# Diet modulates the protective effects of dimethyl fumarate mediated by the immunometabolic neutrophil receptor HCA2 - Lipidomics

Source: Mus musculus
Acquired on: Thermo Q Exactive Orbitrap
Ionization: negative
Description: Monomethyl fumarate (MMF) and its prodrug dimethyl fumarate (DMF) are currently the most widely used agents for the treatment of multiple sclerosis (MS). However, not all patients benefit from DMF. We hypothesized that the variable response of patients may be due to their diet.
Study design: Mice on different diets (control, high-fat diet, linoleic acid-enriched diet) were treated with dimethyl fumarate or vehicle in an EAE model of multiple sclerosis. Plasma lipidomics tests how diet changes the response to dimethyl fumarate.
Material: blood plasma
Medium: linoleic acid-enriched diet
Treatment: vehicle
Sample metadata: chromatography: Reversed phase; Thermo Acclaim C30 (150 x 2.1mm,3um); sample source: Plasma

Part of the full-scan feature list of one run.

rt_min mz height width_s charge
16.01 1335.605 1.8e5 18 1
16.01 1175.586 1.7e5 18 1
16.01 896.677 1.7e5 30 -
16.01 1243.574 1.6e5 16 1
16.01 836.653 1.6e5 29 1
16.01 1403.592 1.5e5 20 -
16.01 1311.560 1.4e5 16 1
16.01 1066.628 1.4e5 16 1
16.01 1134.616 1.4e5 18 1
16.01 1221.822 1.3e5 11 1
16.01 2054.273 1.3e5 12 1
16.01 1202.604 1.2e5 16 1
16.01 930.655 1.2e5 14 1
16.01 2122.262 1.1e5 10 1
16.01 998.643 1.1e5 20 1
16.01 863.670 1.0e5 15 -
16.01 889.707 8.7e4 14 -
16.01 1162.651 8.5e4 12 -
16.01 1447.533 8.4e4 20 1
16.01 2190.242 7.9e4 16 1
16.01 1338.578 7.3e4 20 1
16.01 1661.528 6.9e4 22 1
16.01 1406.563 6.8e4 20 1
16.01 1093.666 6.5e4 16 -
16.01 1111.607 6.5e4 16 1
16.01 900.717 6.0e4 19 -
16.01 1229.639 5.5e4 23 1
16.01 1583.506 5.5e4 18 1
16.01 2258.229 5.3e4 10 -
16.01 2000.302 4.9e4 12 -
16.01 1043.621 4.8e4 14 -
16.01 853.642 4.4e4 10 -
16.01 1675.545 4.4e4 23 -
16.01 929.687 4.2e4 12 -
16.01 1451.542 4.2e4 13 -
16.05 744.557 2.2e5 14 1
16.05 822.686 1.7e5 12 1
16.05 962.726 1.2e5 12 -
16.05 1379.548 1.1e5 22 1
16.05 1270.590 1.1e5 16 1
